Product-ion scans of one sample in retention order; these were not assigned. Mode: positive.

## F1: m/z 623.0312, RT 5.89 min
strong (>30%): 477.9893 540.0044 623.0302
medium (5-30%): 289.9418 331.9521 351.9574 393.9695 413.9749 415.9681 455.9871 457.9763 475.9931 541.0065 558.0154

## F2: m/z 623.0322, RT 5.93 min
strong (>30%): 477.9919 540.0070 558.0162 623.0328
medium (5-30%): 289.9420 331.9532 351.9599 393.9705 413.9779 415.9748 455.9881 457.9833 475.9947 541.0103

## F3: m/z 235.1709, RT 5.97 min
strong (>30%): 179.1067 235.1681
medium (5-30%): 123.0441 163.0774 180.1067 203.9349 219.1410
weak (<5%): 95.0524 135.0847 170.0814 204.9509

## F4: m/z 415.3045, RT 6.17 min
strong (>30%): 415.3033
medium (5-30%): 119.0857 120.0901 184.0754 297.2767
weak (<5%): 265.0354 290.1965

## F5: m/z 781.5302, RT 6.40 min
strong (>30%): 781.5287
medium (5-30%): 184.0751
weak (<5%): 133.0863 135.1059 157.1044 466.9862 564.9175 732.9801

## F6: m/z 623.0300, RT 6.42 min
strong (>30%): 477.9908 540.0078 558.0175 623.0319
medium (5-30%): 289.9444 331.9553 351.9623 393.9708 413.9789 415.9743 455.9877 457.9831 475.9946 541.0068

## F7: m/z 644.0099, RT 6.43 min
strong (>30%): 133.0845 177.1118 459.2831
medium (5-30%): 134.0890 175.0961 184.0746 221.1405 239.1451 265.1661 283.1792 309.2069 371.2352 415.2543 460.2804

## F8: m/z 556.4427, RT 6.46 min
strong (>30%): 133.0851 177.1122 371.2234
medium (5-30%): 134.0870 195.1231 221.1365 239.1529 283.1756 327.1966 372.2276
weak (<5%): 175.0911 178.1161 222.1375 265.1649

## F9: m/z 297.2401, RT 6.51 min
strong (>30%): 297.2379
medium (5-30%): 190.0912 216.1242 253.0347 270.2127 282.2838

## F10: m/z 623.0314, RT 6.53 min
strong (>30%): 477.9900 540.0066 558.0162 623.0317
medium (5-30%): 289.9431 331.9543 351.9585 393.9700 413.9772 415.9730 455.9875 457.9848 475.9944 541.0131

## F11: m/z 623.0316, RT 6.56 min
strong (>30%): 477.9894 540.0056 558.0173 623.0327
medium (5-30%): 289.9424 331.9537 351.9598 393.9708 413.9768 415.9738 455.9865 457.9822 475.9949 541.0091

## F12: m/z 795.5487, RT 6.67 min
strong (>30%): 795.5447
weak (<5%): 133.0909 184.0717 189.0500 244.1509 249.1107 337.0091 489.3735 512.2186 518.6906 672.4197 711.9113

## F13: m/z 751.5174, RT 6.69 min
strong (>30%): 751.5172
weak (<5%): 133.0881 184.0732 748.5703

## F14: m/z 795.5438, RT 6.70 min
strong (>30%): 795.5464
medium (5-30%): 184.0741
weak (<5%): 215.0964 243.1337 355.2827 489.3474 592.3564 613.3436 614.3463 663.4499 672.4142 673.4360 729.9456 766.3578

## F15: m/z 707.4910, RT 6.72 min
strong (>30%): 707.4910
weak (<5%): 184.0739

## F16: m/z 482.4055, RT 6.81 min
strong (>30%): 133.0863 177.1105 239.1519 283.1727
medium (5-30%): 134.0908 195.1214 284.1810 355.2751 375.1644
weak (<5%): 131.0686 151.0965 207.0198 222.1398 240.1509

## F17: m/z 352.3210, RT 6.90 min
strong (>30%): 95.0837 97.1097 100.0796 109.0982 121.1029 123.1165 128.1380 131.0835 142.1608 173.1325 184.0746 211.1967 239.2080 264.2689

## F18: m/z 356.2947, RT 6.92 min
strong (>30%): 119.0500 133.0665 147.0824 149.0620 351.3055
medium (5-30%): 96.9984 115.0543 133.9726 151.0835 152.0752 199.1476

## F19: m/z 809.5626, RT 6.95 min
strong (>30%): 184.0729 809.5620
medium (5-30%): 185.0778
weak (<5%): 281.1044 282.1084 494.2846 537.3573 550.3521 650.4384 690.0684 806.4435

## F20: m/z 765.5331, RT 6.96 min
strong (>30%): 765.5320
medium (5-30%): 184.0747
weak (<5%): 409.0466 540.9733 705.3710

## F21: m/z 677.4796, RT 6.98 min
strong (>30%): 677.4783
medium (5-30%): 184.0737
weak (<5%): 185.0758

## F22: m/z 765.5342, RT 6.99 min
strong (>30%): 765.5344
weak (<5%): 133.0823 142.9552 184.0745 225.1628 243.1399 278.8820 490.2800

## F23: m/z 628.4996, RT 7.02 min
strong (>30%): 133.0858 177.1108 415.2539
medium (5-30%): 131.0677 134.0894 178.1152 195.1153 221.1348 239.1468 283.1774 327.2029 371.2239 416.2582
weak (<5%): 223.1565

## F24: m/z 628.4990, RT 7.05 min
strong (>30%): 133.0863 177.1127 415.2517
medium (5-30%): 134.0883 178.1167 221.1386 283.1811 284.1790 327.2076 371.2094 371.2302 416.2567 625.0332 628.5081

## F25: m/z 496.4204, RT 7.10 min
strong (>30%): 133.0862 177.1118 283.1727
medium (5-30%): 184.0687 195.1236 239.1477 240.1429 284.1782 369.2935
weak (<5%): 107.0743 151.0880 196.1288 205.0171 222.0145

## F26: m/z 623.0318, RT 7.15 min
strong (>30%): 477.9897 540.0052 623.0305
medium (5-30%): 289.9431 331.9544 351.9611 393.9702 413.9765 415.9705 455.9858 457.9807 475.9938 541.0047 558.0160

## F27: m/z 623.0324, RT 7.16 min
strong (>30%): 477.9899 540.0051 558.0175 623.0323
medium (5-30%): 289.9445 331.9545 351.9602 393.9721 413.9759 415.9723 455.9868 457.9860 475.9938 541.0092

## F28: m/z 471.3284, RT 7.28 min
strong (>30%): 471.3271
medium (5-30%): 184.0699 231.9738 247.0830 289.1335

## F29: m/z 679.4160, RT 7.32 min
strong (>30%): 184.0731 679.4169
medium (5-30%): 185.0754
weak (<5%): 124.9996 186.0769

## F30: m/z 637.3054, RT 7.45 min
strong (>30%): 337.0240 393.0852 525.1854 581.2396 582.2452
medium (5-30%): 147.1173 184.0720 295.1322 338.0297 394.0844 469.1090 526.1827 583.2450 637.3052

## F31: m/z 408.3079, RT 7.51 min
strong (>30%): 250.1788 266.1750
medium (5-30%): 108.0442 136.0701 150.0872 164.1106 178.1188 179.1296 192.1391 206.1536 221.1736 248.1608 251.1822 267.1738

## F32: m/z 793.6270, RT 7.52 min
strong (>30%): 221.1751 250.1779
medium (5-30%): 164.1046 178.1223 192.1366 206.1514 222.1817 236.1643 248.1627 251.1819 266.1743 406.2922
weak (<5%): 184.0739 220.1700

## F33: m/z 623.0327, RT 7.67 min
strong (>30%): 477.9886 540.0053 558.0161 623.0300
medium (5-30%): 289.9430 331.9541 351.9594 393.9709 413.9767 415.9725 455.9877 457.9841 475.9925 541.0063

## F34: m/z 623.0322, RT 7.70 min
strong (>30%): 477.9890 540.0060 558.0159 623.0320
medium (5-30%): 289.9429 331.9529 351.9609 393.9722 413.9775 415.9717 455.9861 457.9821 475.9934 541.0110

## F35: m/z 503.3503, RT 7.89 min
strong (>30%): 259.1109 277.1234 289.1201 317.1529 335.1643
medium (5-30%): 183.0775 260.1183 275.1066 278.1280 290.1265 299.1456 318.1575 336.1639 391.2272

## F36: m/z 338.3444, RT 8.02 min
strong (>30%): 256.2639
medium (5-30%): 257.2661 338.3414

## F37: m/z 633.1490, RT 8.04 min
strong (>30%): 633.1503
medium (5-30%): 223.0662 224.0661 225.0450 285.0080 287.0112 299.0615 301.0608 302.0586 305.0198 357.0705 358.0823 359.0393 360.0330

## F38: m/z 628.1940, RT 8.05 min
strong (>30%): 223.0623 225.0414 285.0077 299.0630 300.0609 355.0703 356.0699 359.0276
medium (5-30%): 167.0552 286.0075 287.0133 303.0179 357.0680 371.1040

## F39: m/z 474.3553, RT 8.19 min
strong (>30%): 305.1305 361.1921
medium (5-30%): 105.0735 249.0720 250.0780 251.0452 306.1369 307.1136 362.2016 363.1909 417.2556 418.2446

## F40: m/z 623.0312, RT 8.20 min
strong (>30%): 477.9899 540.0069 558.0159 623.0330
medium (5-30%): 289.9434 331.9547 351.9597 393.9710 413.9773 415.9720 455.9880 457.9850 475.9951 541.0112

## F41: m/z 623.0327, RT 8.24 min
strong (>30%): 477.9896 540.0070 558.0175 623.0327
medium (5-30%): 287.9471 331.9548 351.9597 393.9714 413.9778 415.9743 455.9874 457.9834 475.9940 541.0101

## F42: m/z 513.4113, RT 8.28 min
strong (>30%): 513.4114
medium (5-30%): 256.2661 283.2647 511.2970
weak (<5%): 168.0952 257.2674 274.2729 284.2623 404.7995

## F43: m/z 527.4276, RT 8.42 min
strong (>30%): 527.4280
weak (<5%): 184.0727 283.8005

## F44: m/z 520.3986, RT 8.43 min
strong (>30%): 250.1440
medium (5-30%): 149.0988 190.1203 191.1062 208.1329 210.1835 219.0980 251.1423 278.1513 296.1533 408.3010 520.3990
weak (<5%): 163.1163 232.1304

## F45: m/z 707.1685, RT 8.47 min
strong (>30%): 707.1688
medium (5-30%): 184.0731 223.0654 225.0465 287.0096 299.0587 300.0598 301.0591 355.0736 356.0691 357.0679 358.0804 360.0356 361.0291

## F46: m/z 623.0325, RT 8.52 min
strong (>30%): 477.9896 540.0046 558.0146 623.0305
medium (5-30%): 289.9428 331.9529 351.9593 393.9695 413.9739 415.9725 455.9862 457.9848 475.9920 541.0086

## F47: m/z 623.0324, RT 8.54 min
strong (>30%): 477.9895 540.0068 558.0173 623.0319
medium (5-30%): 289.9430 331.9530 351.9612 393.9708 413.9760 415.9723 455.9883 457.9836 475.9944 541.0082

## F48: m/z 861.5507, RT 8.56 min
strong (>30%): 415.1750 471.2370 527.3017 528.3022
medium (5-30%): 163.1099 416.1788 472.2387 563.2239 564.2249 581.2374 583.3655 619.2944 675.3556 731.4205

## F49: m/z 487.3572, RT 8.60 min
strong (>30%): 277.1227
medium (5-30%): 278.1262 319.1720 320.1711 487.3586
weak (<5%): 183.0808 259.1187 279.1275

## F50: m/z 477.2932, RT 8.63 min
strong (>30%): 253.0439 309.1046
medium (5-30%): 147.1157 195.0169 254.0418 271.0555 307.1192 310.1090 327.1181 363.1684 365.1651
weak (<5%): 252.0442 294.0726 366.1704

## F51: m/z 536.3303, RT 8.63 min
strong (>30%): 253.0432 282.2823 309.1048 365.1658
medium (5-30%): 239.1471 254.0444 256.2601 271.0542 283.2827 299.3033 300.3191 327.1172 336.8101 383.1724

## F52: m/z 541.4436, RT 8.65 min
strong (>30%): 541.4423
medium (5-30%): 283.2847 284.2881 499.2589
weak (<5%): 165.1640 207.0082 256.2624 257.2724 282.2935 299.3046 312.2961

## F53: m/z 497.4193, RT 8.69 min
strong (>30%): 497.4190
weak (<5%): 267.1487 495.4162

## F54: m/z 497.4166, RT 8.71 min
strong (>30%): 497.4198
medium (5-30%): 270.2360 495.5725
weak (<5%): 125.1374 212.2326 358.2212 365.1545 442.7787 494.5550

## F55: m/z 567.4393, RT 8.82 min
strong (>30%): 282.2798 567.4399
medium (5-30%): 283.2855 300.3120 309.3283 310.3106 311.3107 327.3412
weak (<5%): 107.0510 111.1054 292.9989 299.3127 312.3100 491.3982

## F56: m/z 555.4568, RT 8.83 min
strong (>30%): 555.4586
medium (5-30%): 282.2799 297.2859 302.2438 553.4831
weak (<5%): 117.0852 121.1050 124.0853 181.0908 269.3070 281.2874

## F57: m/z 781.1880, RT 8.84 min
strong (>30%): 355.0697 781.1851
medium (5-30%): 223.0669 225.0455 285.0108 299.0604 301.0623 303.0161 356.0684 357.0665 358.0592 359.0262 361.0309 429.0890

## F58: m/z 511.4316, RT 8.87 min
strong (>30%): 511.4356
medium (5-30%): 264.2720
weak (<5%): 117.0515 254.2517 267.1303 277.1356 282.2800 438.2404 453.2323

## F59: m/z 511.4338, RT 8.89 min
strong (>30%): 511.4331
medium (5-30%): 161.1383 165.1567 256.2644 283.2758 509.4503

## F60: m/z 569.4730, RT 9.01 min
strong (>30%): 569.4781
medium (5-30%): 217.0902 282.2731 283.2794 311.3086 312.3293
weak (<5%): 133.0864 195.0261 284.2980 310.3150 567.4660

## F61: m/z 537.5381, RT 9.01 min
strong (>30%): 282.2776
medium (5-30%): 209.1169 281.2972 283.2876 284.2876 299.3090 309.1012 311.2994
weak (<5%): 121.1038 124.0917 203.1746 251.0405 285.0130 300.3098

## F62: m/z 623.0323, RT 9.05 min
strong (>30%): 477.9903 540.0068 558.0175 623.0328
medium (5-30%): 289.9424 331.9534 351.9607 393.9716 413.9771 415.9736 455.9887 457.9831 475.9955 541.0093

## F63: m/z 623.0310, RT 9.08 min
strong (>30%): 477.9888 540.0048 623.0298
medium (5-30%): 289.9440 331.9543 351.9602 393.9694 413.9773 415.9708 455.9869 457.9844 475.9930 541.0087 558.0139

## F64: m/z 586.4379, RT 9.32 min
strong (>30%): 418.2512 474.3150 475.3135 558.0172
medium (5-30%): 282.1595 362.1900 363.1818 419.2509 475.9984 476.3144 530.3775 531.3795 583.4932 586.4324

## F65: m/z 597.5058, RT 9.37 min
strong (>30%): 597.5060
weak (<5%): 189.1255 310.3131 311.3103 312.3270 328.3576 558.0111 595.3670

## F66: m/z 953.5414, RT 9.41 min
strong (>30%): 563.2272 619.2892 675.3610
medium (5-30%): 149.0611 163.1119 415.1782 416.1808 564.2362 620.2879 676.3630 711.2766 729.2814 731.4125 732.4183

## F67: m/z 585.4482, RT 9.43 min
strong (>30%): 585.4478
medium (5-30%): 257.1496 280.2615 282.2805 475.9864 485.3694 558.0197
weak (<5%): 125.9912 308.2907 310.3114 393.9547 455.9792 511.3838 583.4858

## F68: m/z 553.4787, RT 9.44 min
strong (>30%): 553.4794
medium (5-30%): 550.6317 551.6381
weak (<5%): 137.1315 175.0143 217.0968 257.0499 280.2764 296.2524 339.2191 385.1760

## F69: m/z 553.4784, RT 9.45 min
strong (>30%): 553.4777
medium (5-30%): 550.6252 551.6249
weak (<5%): 116.0782 151.1487 178.0953 195.1238 215.1367 257.1237 280.2748 282.2825 297.2745 326.1436

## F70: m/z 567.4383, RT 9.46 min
strong (>30%): 281.2952 282.2793 283.2824 310.3114
medium (5-30%): 180.7996 237.1174 239.1131 299.3011 309.3262 311.3154 312.3148 327.3367 328.3412 567.4355

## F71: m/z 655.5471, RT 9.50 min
strong (>30%): 655.5462
weak (<5%): 104.1079 153.0594 219.1747 321.1301 653.4136 653.5223

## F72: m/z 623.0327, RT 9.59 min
strong (>30%): 477.9901 540.0065 623.0322
medium (5-30%): 289.9443 331.9538 351.9615 393.9702 413.9770 415.9725 455.9882 457.9813 475.9942 541.0116 558.0162

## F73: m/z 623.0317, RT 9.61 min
strong (>30%): 477.9894 540.0060 623.0314
medium (5-30%): 289.9438 331.9544 351.9588 393.9706 413.9766 415.9727 455.9871 475.9918 541.0091 558.0164
weak (<5%): 457.9831

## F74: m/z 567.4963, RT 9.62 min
strong (>30%): 282.2801 567.4961
medium (5-30%): 281.2984 299.3063 310.3113 311.3125
weak (<5%): 119.0871 283.2801 284.2952 309.3196 312.3142 327.3391 399.3162 565.3177

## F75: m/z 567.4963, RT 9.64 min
strong (>30%): 567.4948
medium (5-30%): 282.2802 283.2832 310.3099
weak (<5%): 109.1046 143.0977 265.1105 281.2956 284.2899 296.3294 299.3002 311.3166 327.3405

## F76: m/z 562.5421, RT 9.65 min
strong (>30%): 133.0850 195.1222 282.2796 310.3077 559.5154
medium (5-30%): 177.1135 237.1178 281.2950 299.3005 309.3210 327.3341 547.5753 559.4202 560.5136

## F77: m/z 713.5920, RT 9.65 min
strong (>30%): 713.5889
weak (<5%): 147.0457 221.0815 327.2009 328.1919 349.1559

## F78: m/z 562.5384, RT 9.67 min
strong (>30%): 133.0849 195.1236 282.2810 310.3080 559.5084
medium (5-30%): 107.0703 151.0953 177.1113 196.1302 281.3004 299.3055 309.3230 327.3360 560.5270

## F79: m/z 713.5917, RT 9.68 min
strong (>30%): 713.5903
medium (5-30%): 133.0860
weak (<5%): 311.2824 711.5799

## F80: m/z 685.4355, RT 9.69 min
strong (>30%): 685.4335
weak (<5%): 553.3296

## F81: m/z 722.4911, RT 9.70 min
strong (>30%): 495.2650 551.3278 552.3310 607.3904 608.3939 663.4524
medium (5-30%): 439.2026 496.2688 553.3361 609.3965 664.4553 685.4345
weak (<5%): 497.2724 665.4597

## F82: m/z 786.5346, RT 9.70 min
strong (>30%): 124.0867 495.2643 551.3286 607.3895
medium (5-30%): 125.0848 439.2019 496.2708 552.3323 608.3939 663.4509 664.4604
weak (<5%): 553.3353 609.3961 665.4615

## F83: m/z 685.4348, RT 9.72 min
strong (>30%): 685.4348

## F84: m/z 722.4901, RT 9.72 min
strong (>30%): 495.2647 551.3276 552.3314 607.3903 608.3937 663.4528
medium (5-30%): 439.2018 496.2684 497.2716 553.3330 609.3978 664.4561 685.4355
weak (<5%): 440.2070

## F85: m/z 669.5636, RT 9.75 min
strong (>30%): 669.5636
medium (5-30%): 441.2071 496.2650 497.2692 498.2739 554.3401
weak (<5%): 137.1364 385.1418 440.2122 442.2064 499.2847 553.3370 555.3347 610.4092

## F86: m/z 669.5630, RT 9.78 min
strong (>30%): 669.5615
medium (5-30%): 299.3069 666.4656 667.5626
weak (<5%): 133.9724 163.1482 165.1086 177.1151 227.0368 230.0735 281.2882 282.2797 497.2787 554.3441

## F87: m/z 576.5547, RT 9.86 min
strong (>30%): 133.0858 195.1222
medium (5-30%): 151.0955 188.0468 196.1315 207.2121 229.0432 260.2114 310.2981 573.4319

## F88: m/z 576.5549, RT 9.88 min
strong (>30%): 195.1211
medium (5-30%): 107.0708 108.0732 151.1006 177.1112 196.1208 573.4327
weak (<5%): 133.0883 215.0030 296.2584 310.3004 459.2787 573.3649 574.4301

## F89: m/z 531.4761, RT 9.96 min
strong (>30%): 107.0491 149.0594 163.1131
medium (5-30%): 108.0512 121.0678 147.0827 150.0591 189.0868 204.1457 205.1218 219.1737 516.4449
weak (<5%): 203.1408 206.1214

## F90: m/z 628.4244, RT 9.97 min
strong (>30%): 530.3206 572.3743 573.3750 574.3690 587.3942 625.5381
medium (5-30%): 249.0743 338.0997 529.3188 575.3713 585.3843 588.3997 605.4047 626.5365

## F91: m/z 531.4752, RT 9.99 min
strong (>30%): 107.0509 149.0599 163.1120
medium (5-30%): 108.0537 147.0798 149.0988 205.1239 219.1715 515.4353 516.4431
weak (<5%): 100.1122 167.0737 169.1072 177.1240

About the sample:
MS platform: maXis
Material: cholic acid standard
Method: positive ESI, C18, maXis qTOF
Run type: standard
Data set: BileAcid - AnimalExtracts 88 positive
MassIVE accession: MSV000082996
